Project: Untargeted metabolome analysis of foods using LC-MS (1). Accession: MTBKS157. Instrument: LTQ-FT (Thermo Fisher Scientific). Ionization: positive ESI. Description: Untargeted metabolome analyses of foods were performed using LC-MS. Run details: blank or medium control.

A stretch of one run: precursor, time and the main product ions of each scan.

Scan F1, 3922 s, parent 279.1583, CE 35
[148.9577 61]
[204.9492 999]
[221.1585 54]
[261.2637 137]
[270.2153 125]

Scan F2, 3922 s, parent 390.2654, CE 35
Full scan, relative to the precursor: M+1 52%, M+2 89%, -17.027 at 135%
[152.9975 220]
[154.8691 44]
[218.2314 317]
[245.1298 169]
[275.3366 80]
[326.8126 121]
[341.3820 999]
[355.3283 798]
[372.1355 483]
[372.9692 249]

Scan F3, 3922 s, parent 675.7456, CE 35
[407.0971 253]
[564.2317 402]
[587.0416 329]
[640.4612 350]
[657.0107 999]

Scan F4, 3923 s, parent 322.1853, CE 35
[110.0879 56]
[127.0987 55]
[160.2002 111]
[208.9467 57]
[220.0443 79]
[235.9229 109]
[273.0846 62]
[278.1380 77]
[285.9773 122]
[294.2285 367]
[299.0032 79]
[304.0179 999]
[304.9596 309]
[307.0367 189]

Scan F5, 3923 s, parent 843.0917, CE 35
[488.5223 151]
[523.3153 132]
[635.8259 672]
[681.4794 428]
[745.4116 251]
[752.7901 272]
[783.8860 114]
[811.4528 999]

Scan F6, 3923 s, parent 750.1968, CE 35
[690.4943 482]
[693.4869 908]
[704.2966 398]
[732.8355 999]

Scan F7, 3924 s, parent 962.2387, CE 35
[308.2800 519]
[845.7630 999]
[943.5889 410]

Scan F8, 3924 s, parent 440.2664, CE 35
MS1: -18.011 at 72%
[141.0415 58]
[176.9968 51]
[178.9106 112]
[209.1620 126]
[227.1623 54]
[363.1794 99]
[369.1076 52]
[390.4503 137]
[393.0528 89]
[403.8131 77]
[404.8973 108]
[422.1924 999]
[431.2601 110]

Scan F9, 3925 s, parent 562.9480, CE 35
[208.2187 639]
[258.2319 875]
[325.2708 94]
[393.3411 154]
[486.1710 999]
[517.1740 389]
[520.2397 498]
[531.1034 277]
[541.9101 370]
[545.5023 857]
[546.4592 156]

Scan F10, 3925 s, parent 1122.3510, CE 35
[678.0876 104]
[679.0490 86]
[745.8434 99]
[758.2978 121]
[766.1143 159]
[778.3026 157]
[866.0919 50]
[878.2957 347]
[890.0242 602]
[970.0425 59]
[989.9321 999]
[990.9778 175]
[1008.5323 120]
[1042.0354 170]
[1089.8794 65]
[1113.0605 114]

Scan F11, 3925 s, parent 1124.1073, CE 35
[1094.5789 999]

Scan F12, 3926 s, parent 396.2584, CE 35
[140.9192 44]
[155.0788 86]
[159.0202 88]
[169.1513 80]
[267.3248 194]
[294.3639 256]
[311.3063 78]
[327.1153 184]
[347.1963 227]
[361.7790 65]
[376.3811 58]
[378.2279 999]
[379.2990 393]

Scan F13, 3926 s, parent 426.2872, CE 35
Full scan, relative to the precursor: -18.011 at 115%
[125.0195 179]
[129.0819 211]
[141.1760 74]
[197.1214 108]
[248.9543 97]
[274.8887 83]
[289.0477 65]
[299.2321 288]
[301.3282 97]
[312.6775 222]
[351.9506 83]
[357.1996 84]
[367.3084 201]
[380.1447 213]
[381.9356 72]
[394.7658 109]
[408.0926 999]
[411.0532 395]

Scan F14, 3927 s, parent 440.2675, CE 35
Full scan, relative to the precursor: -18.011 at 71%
[202.1286 229]
[221.1803 81]
[269.1285 180]
[277.2185 370]
[278.8771 254]
[283.2156 75]
[293.2612 88]
[311.0386 63]
[315.0480 76]
[331.1209 167]
[351.7278 194]
[373.3470 69]
[381.9825 144]
[386.0874 298]
[398.9710 415]
[422.1077 999]
[422.9015 582]

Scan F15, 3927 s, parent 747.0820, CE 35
[348.7598 999]
[423.5176 303]
[479.4502 151]
[648.6169 195]
[705.4167 261]

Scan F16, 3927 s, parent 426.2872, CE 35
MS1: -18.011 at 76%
[185.2187 123]
[258.2186 212]
[283.2756 729]
[286.1473 275]
[318.3223 349]
[323.8381 112]
[342.4231 271]
[351.3107 142]
[367.7475 377]
[380.2553 98]
[381.0291 72]
[384.9952 154]
[395.1271 294]
[402.8127 679]
[406.7884 71]
[407.4663 543]
[408.2315 999]
[408.9912 373]

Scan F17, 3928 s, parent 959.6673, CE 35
[256.7884 392]
[338.2787 810]
[637.3403 366]
[709.3208 795]
[824.8495 999]
[887.6069 503]
[934.5865 734]

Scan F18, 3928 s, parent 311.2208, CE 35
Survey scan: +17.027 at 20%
[252.8851 87]
[275.1591 168]
[293.3019 999]
[302.8337 43]

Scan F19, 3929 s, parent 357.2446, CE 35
[203.0386 54]
[224.8686 104]
[294.1691 41]
[339.2085 999]

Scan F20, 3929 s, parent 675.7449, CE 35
[359.1017 89]
[383.0714 318]
[419.4091 64]
[429.1714 417]
[461.9119 146]
[483.4028 130]
[579.1440 151]
[616.6916 90]
[657.1703 445]
[657.9263 155]
[658.5900 243]
[659.4045 255]
[673.0975 999]

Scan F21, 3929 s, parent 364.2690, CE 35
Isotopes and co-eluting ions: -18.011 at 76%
[135.0320 72]
[148.9914 57]
[152.8476 88]
[156.8352 64]
[193.0134 84]
[205.2315 79]
[222.1049 130]
[287.1209 97]
[295.1471 91]
[300.7660 95]
[306.2892 84]
[310.2662 87]
[315.2182 163]
[320.2841 116]
[322.9014 70]
[328.9032 470]
[346.1284 999]
[347.2694 267]

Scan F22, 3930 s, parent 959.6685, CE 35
[344.8898 168]
[813.4577 676]
[815.2147 227]
[833.4335 243]
[871.4649 288]
[936.5949 999]
[941.2686 830]

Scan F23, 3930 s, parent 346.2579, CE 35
[155.1396 270]
[179.0207 168]
[183.1903 169]
[187.0085 127]
[210.8644 217]
[226.8641 268]
[241.1349 84]
[257.8207 111]
[269.1243 138]
[275.2517 569]
[282.2621 136]
[293.2903 602]
[297.3152 373]
[304.8921 256]
[311.3568 91]
[314.9570 165]
[328.2347 999]
[329.0720 759]

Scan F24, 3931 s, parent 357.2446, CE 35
[315.8588 73]
[321.2858 79]
[339.3185 999]

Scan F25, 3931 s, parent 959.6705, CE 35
[560.8922 394]
[649.1306 437]
[748.2680 245]
[915.3476 999]
[941.2505 542]
[942.2685 784]

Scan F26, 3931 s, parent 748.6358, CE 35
[366.1118 115]
[386.6729 309]
[401.0959 226]
[409.3629 306]
[504.8844 101]
[563.3622 247]
[612.6590 322]
[654.4059 372]
[697.9106 999]
[704.3002 154]
[712.1523 429]
[728.9009 107]
[730.3106 702]
[736.5955 229]

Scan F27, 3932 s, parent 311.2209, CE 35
[167.0997 54]
[217.2160 47]
[253.1071 55]
[268.9653 67]
[275.2448 111]
[293.2195 999]

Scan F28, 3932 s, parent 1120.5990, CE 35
[384.0967 370]
[555.2264 74]
[778.1491 999]
[878.3636 220]
[990.1882 222]
[1065.8333 571]

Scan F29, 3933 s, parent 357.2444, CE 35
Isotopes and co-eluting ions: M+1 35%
[316.0308 72]
[321.2251 124]
[339.2369 999]

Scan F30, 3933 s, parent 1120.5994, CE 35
[346.3244 189]
[806.0341 999]
[817.7513 621]
[990.0095 438]

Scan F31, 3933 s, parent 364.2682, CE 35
[139.1252 61]
[142.9003 44]
[150.9691 74]
[161.1187 44]
[165.0199 152]
[211.0519 45]
[277.3155 55]
[295.3181 56]
[300.8838 92]
[304.9471 99]
[311.0321 105]
[312.9201 43]
[322.6812 60]
[328.8074 999]
[332.9307 118]
[346.0653 893]
[347.1523 264]

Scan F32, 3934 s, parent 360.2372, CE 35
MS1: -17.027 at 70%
[170.0301 142]
[207.0112 217]
[211.2656 122]
[216.0960 76]
[244.9481 61]
[251.0686 199]
[263.1349 87]
[271.1997 71]
[287.9366 68]
[289.1318 548]
[310.9383 249]
[324.8720 974]
[329.0490 147]
[341.8401 137]
[343.2918 999]
[345.2104 51]

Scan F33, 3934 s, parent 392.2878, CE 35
[143.1637 165]
[148.8494 926]
[150.0389 475]
[151.0476 294]
[166.9714 226]
[193.2478 479]
[278.8215 415]
[279.9212 905]
[295.0140 163]
[343.2246 631]
[346.7561 274]
[351.3504 270]
[356.9526 420]
[358.9956 169]
[364.1715 332]
[369.2448 291]
[374.4483 999]
[375.0539 246]

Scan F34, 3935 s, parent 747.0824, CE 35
[372.2645 122]
[457.3595 496]
[525.2474 396]
[710.3110 100]
[724.0928 560]
[729.7201 999]

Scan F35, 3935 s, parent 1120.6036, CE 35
[878.1915 590]
[890.1205 117]
[990.0645 999]
[1008.9163 984]
[1084.4889 309]
[1102.1105 244]

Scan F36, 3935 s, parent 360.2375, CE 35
[149.1685 51]
[157.0851 73]
[195.2411 61]
[196.9687 137]
[207.1003 52]
[231.1574 153]
[265.2407 88]
[289.1742 118]
[296.9029 57]
[307.2807 147]
[310.7467 52]
[325.3868 349]
[329.0689 160]
[342.2003 999]
[343.1371 321]
[344.3082 127]

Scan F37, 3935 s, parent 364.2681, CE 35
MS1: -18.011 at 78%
[126.9019 54]
[133.0758 58]
[146.9424 60]
[149.0764 81]
[162.9760 69]
[179.1759 72]
[234.2506 81]
[246.8040 61]
[262.9019 93]
[303.2714 122]
[310.8073 151]
[323.0344 241]
[328.0578 270]
[328.7916 314]
[343.1096 72]
[346.0685 999]
[347.1742 477]
[351.6823 85]

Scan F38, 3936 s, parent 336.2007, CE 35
[115.0601 130]
[154.9125 126]
[220.7598 113]
[238.1057 89]
[261.9184 99]
[280.2149 250]
[292.0161 98]
[317.3174 112]
[318.3455 999]
[318.9873 602]
[326.0518 217]

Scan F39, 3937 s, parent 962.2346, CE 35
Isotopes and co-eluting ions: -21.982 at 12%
[556.0795 999]

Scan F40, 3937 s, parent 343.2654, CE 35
[325.2134 999]

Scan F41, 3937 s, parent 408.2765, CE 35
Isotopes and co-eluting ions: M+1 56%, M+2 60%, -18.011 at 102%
[139.0345 146]
[171.2145 256]
[187.0503 77]
[194.9883 129]
[215.2747 77]
[237.1855 160]
[271.0803 147]
[281.1245 106]
[354.1413 131]
[355.3450 83]
[359.1239 129]
[361.1427 108]
[367.1689 267]
[372.1945 109]
[373.2484 99]
[390.3041 969]
[391.3015 999]
[399.9829 217]

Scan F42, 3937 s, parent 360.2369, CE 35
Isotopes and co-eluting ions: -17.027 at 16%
[211.0390 68]
[235.1514 98]
[238.9247 55]
[247.2870 63]
[248.8857 81]
[251.0389 155]
[265.1749 97]
[281.3295 63]
[311.1655 186]
[314.3136 65]
[316.0735 68]
[319.1078 100]
[320.8685 122]
[323.9814 72]
[325.2341 231]
[329.0397 178]
[341.9014 999]
[342.9174 507]

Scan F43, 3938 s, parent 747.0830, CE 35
[291.2125 62]
[335.2264 129]
[372.1121 145]
[399.2705 50]
[470.1805 217]
[496.0743 71]
[558.2045 87]
[618.1439 89]
[625.6085 175]
[692.2862 216]
[699.0324 999]
[703.3726 162]
[711.2757 406]
[720.6869 133]
[728.5631 109]
[729.8710 96]

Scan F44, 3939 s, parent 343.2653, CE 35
[325.3318 999]

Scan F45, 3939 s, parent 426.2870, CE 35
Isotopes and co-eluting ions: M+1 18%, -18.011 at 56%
[127.0929 65]
[197.0377 536]
[206.2488 89]
[237.1603 116]
[274.2319 606]
[341.2965 384]
[346.9702 409]
[357.0668 106]
[367.4391 228]
[373.4179 87]
[384.9711 233]
[390.2586 148]
[391.2282 144]
[395.3408 283]
[408.1797 999]

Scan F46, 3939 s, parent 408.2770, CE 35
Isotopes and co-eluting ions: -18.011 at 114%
[138.9356 138]
[161.0101 91]
[278.1289 152]
[285.0286 82]
[297.1424 171]
[320.0660 83]
[322.7805 82]
[341.2411 213]
[348.1674 109]
[352.4217 107]
[354.3418 182]
[355.2660 86]
[359.2765 126]
[360.9864 97]
[363.4491 228]
[390.3396 882]
[391.3421 999]
[398.8888 226]

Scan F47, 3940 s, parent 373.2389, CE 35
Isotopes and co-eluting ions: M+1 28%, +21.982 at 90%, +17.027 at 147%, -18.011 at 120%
[259.1893 53]
[279.0992 84]
[280.9750 77]
[327.2735 177]
[337.1615 87]
[355.2120 999]
[364.1143 50]

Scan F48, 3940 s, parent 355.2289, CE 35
[313.8344 451]
[319.3276 42]
[331.7354 51]
[337.2422 999]
[346.2445 44]

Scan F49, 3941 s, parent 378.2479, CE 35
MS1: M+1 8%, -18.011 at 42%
[139.0452 239]
[140.9302 106]
[144.9098 412]
[147.0192 157]
[151.1404 254]
[163.1597 112]
[169.0635 94]
[195.0816 303]
[205.2100 89]
[209.0336 115]
[249.2570 142]
[267.2781 225]
[312.6954 226]
[327.0204 183]
[342.0453 253]
[343.0397 999]
[360.1140 778]
[361.1053 679]

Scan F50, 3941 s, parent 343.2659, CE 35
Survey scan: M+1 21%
[307.3276 53]
[325.2681 999]

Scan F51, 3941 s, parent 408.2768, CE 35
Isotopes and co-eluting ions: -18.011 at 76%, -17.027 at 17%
[141.0235 78]
[186.1241 222]
[211.2036 99]
[285.2740 78]
[323.2972 153]
[337.1824 202]
[341.3315 160]
[347.0258 129]
[356.7533 83]
[358.2502 197]
[359.2216 304]
[363.1079 187]
[364.7110 87]
[379.0069 114]
[379.9561 104]
[390.3540 999]
[391.3099 646]
[399.3557 224]

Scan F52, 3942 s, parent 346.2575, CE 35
[168.9384 167]
[175.1435 377]
[197.1991 498]
[200.8248 125]
[222.7888 346]
[229.1919 285]
[233.0220 118]
[235.2245 213]
[241.0305 111]
[269.3106 136]
[274.0153 173]
[275.3076 239]
[293.0496 202]
[297.0066 132]
[311.0721 938]
[318.1570 319]
[328.2116 999]
[329.2219 622]

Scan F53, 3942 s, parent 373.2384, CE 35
[143.9866 55]
[229.0892 86]
[265.0890 82]
[281.1794 95]
[309.0941 49]
[313.1679 42]
[327.1795 191]
[337.2471 185]
[345.3715 50]
[355.0749 999]
[364.2435 65]

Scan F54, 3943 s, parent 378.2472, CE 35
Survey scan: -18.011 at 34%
[120.8874 395]
[135.9751 354]
[137.0446 333]
[140.8679 205]
[144.9272 200]
[159.0104 244]
[180.1866 289]
[183.1620 458]
[195.1251 330]
[221.1610 274]
[223.0426 511]
[260.0580 329]
[273.0947 309]
[315.8225 337]
[336.9165 458]
[343.1792 999]
[360.2895 888]
[361.0308 820]

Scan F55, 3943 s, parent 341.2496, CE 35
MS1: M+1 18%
[299.1967 51]
[305.2196 46]
[323.2335 999]

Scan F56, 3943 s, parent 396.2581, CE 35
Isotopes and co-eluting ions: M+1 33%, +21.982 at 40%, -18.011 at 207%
[193.0590 367]
[217.1780 119]
[297.2392 177]
[350.2116 304]
[378.2628 999]

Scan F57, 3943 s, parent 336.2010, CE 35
[113.0763 47]
[124.9357 56]
[136.8529 62]
[169.1131 93]
[174.1172 73]
[180.9150 72]
[201.0614 68]
[245.8621 89]
[261.0494 99]
[262.0370 286]
[283.2119 69]
[293.3502 68]
[295.2189 148]
[301.1252 139]
[318.2867 999]
[319.1776 216]
[320.8344 108]
[327.8510 324]

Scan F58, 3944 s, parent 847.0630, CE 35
[417.3063 187]
[471.3182 510]
[625.3142 202]
[628.1362 120]
[635.3272 235]
[670.4352 121]
[708.7735 269]
[745.1577 575]
[750.7188 213]
[785.9191 430]
[829.0842 987]
[830.6234 999]

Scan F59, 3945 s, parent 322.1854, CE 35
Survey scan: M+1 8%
[90.9796 91]
[111.1311 76]
[217.2418 41]
[238.0222 143]
[276.1193 123]
[278.0062 83]
[286.6983 349]
[289.1120 173]
[299.1918 116]
[303.9196 999]
[313.2502 176]

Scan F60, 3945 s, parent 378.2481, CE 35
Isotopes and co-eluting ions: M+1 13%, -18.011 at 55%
[117.0162 79]
[126.8961 76]
[145.1330 168]
[165.0094 174]
[166.9786 107]
[178.8866 95]
[221.0178 80]
[238.9698 124]
[243.0889 104]
[275.0832 135]
[289.0348 217]
[315.0547 235]
[336.9487 133]
[341.8649 80]
[343.0079 999]
[347.1996 227]
[360.0001 912]
[361.0399 586]

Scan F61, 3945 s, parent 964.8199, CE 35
[612.8555 193]
[640.1485 950]
[847.2044 999]
[879.5400 516]
[898.4039 386]
[910.0491 932]

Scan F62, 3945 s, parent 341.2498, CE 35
[247.2628 60]
[323.3535 999]

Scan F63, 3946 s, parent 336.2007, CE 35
[122.9700 82]
[129.1416 90]
[140.9375 108]
[185.1833 162]
[187.0931 71]
[204.8872 85]
[234.9964 172]
[261.8684 112]
[288.9307 53]
[290.3585 49]
[294.7115 205]
[298.0141 72]
[299.3334 70]
[301.0387 67]
[306.1675 221]
[308.1142 149]
[318.1017 999]
[319.0044 772]

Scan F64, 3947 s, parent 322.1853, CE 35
[111.0605 434]
[186.0203 209]
[230.7627 50]
[252.1044 200]
[265.2758 172]
[279.1892 304]
[281.2802 79]
[286.0263 217]
[286.9287 148]
[290.7352 107]
[294.9663 152]
[304.2867 999]
[313.7732 116]

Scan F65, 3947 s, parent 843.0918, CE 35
[369.1827 999]

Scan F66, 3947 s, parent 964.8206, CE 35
[682.2592 186]
[752.3723 233]
[942.2592 999]

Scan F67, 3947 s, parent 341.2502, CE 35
[247.1810 80]
[305.3121 55]
[323.3009 999]

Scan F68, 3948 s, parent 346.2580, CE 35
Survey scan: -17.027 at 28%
[161.9143 476]
[168.8965 108]
[180.7893 59]
[183.1014 315]
[196.9073 198]
[212.0443 355]
[230.1314 117]
[257.3133 137]
[269.1141 333]
[275.1111 405]
[297.2018 137]
[303.0590 251]
[308.8894 78]
[310.6811 786]
[315.0126 999]
[328.0495 391]
[329.1207 698]
[330.9440 172]

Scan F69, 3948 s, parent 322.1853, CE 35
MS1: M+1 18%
[89.8594 89]
[171.1797 67]
[179.2334 60]
[203.0787 102]
[209.8568 49]
[213.1871 58]
[237.8110 48]
[251.2585 161]
[268.2792 192]
[273.2826 229]
[274.9967 45]
[276.3179 110]
[278.2802 56]
[279.1786 150]
[286.2382 148]
[304.0317 999]
[305.1234 290]
[306.1251 82]

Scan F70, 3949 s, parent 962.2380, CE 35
[397.2537 211]
[947.8786 999]

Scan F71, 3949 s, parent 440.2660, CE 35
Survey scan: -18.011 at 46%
[198.7773 69]
[203.1941 123]
[215.0698 185]
[244.9044 72]
[263.3072 60]
[326.9054 106]
[330.0503 178]
[337.1256 84]
[341.1126 72]
[379.4615 59]
[383.2922 112]
[396.4184 104]
[397.2736 93]
[399.3606 143]
[404.9792 74]
[422.2139 999]
[431.1394 148]
[431.7710 189]

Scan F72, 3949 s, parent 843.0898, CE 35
[289.7461 255]
[406.8359 99]
[538.1322 219]
[552.2212 259]
[581.4700 181]
[673.2025 265]
[713.2510 75]
[728.6202 425]
[765.3954 326]
[784.5008 151]
[796.2064 242]
[806.8399 255]
[824.9622 999]
[833.9664 508]

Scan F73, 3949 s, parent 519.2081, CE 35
[157.0886 999]
[203.0865 137]
[281.1223 312]
[291.3098 219]
[305.1240 402]
[316.3743 587]
[422.7758 554]
[444.7964 866]
[445.4485 311]
[449.3433 380]
[474.3484 969]
[484.9831 162]
[501.4086 114]
[503.1399 460]

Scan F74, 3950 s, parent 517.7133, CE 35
[236.0944 172]
[238.9758 131]
[310.9847 330]
[371.3396 390]
[372.0598 184]
[396.3754 148]
[406.9643 243]
[412.8514 148]
[423.3129 260]
[443.3915 558]
[458.6522 271]
[471.3019 625]
[476.1569 137]
[482.1268 147]
[495.1906 328]
[499.1888 999]
[501.1677 380]
[508.9809 184]
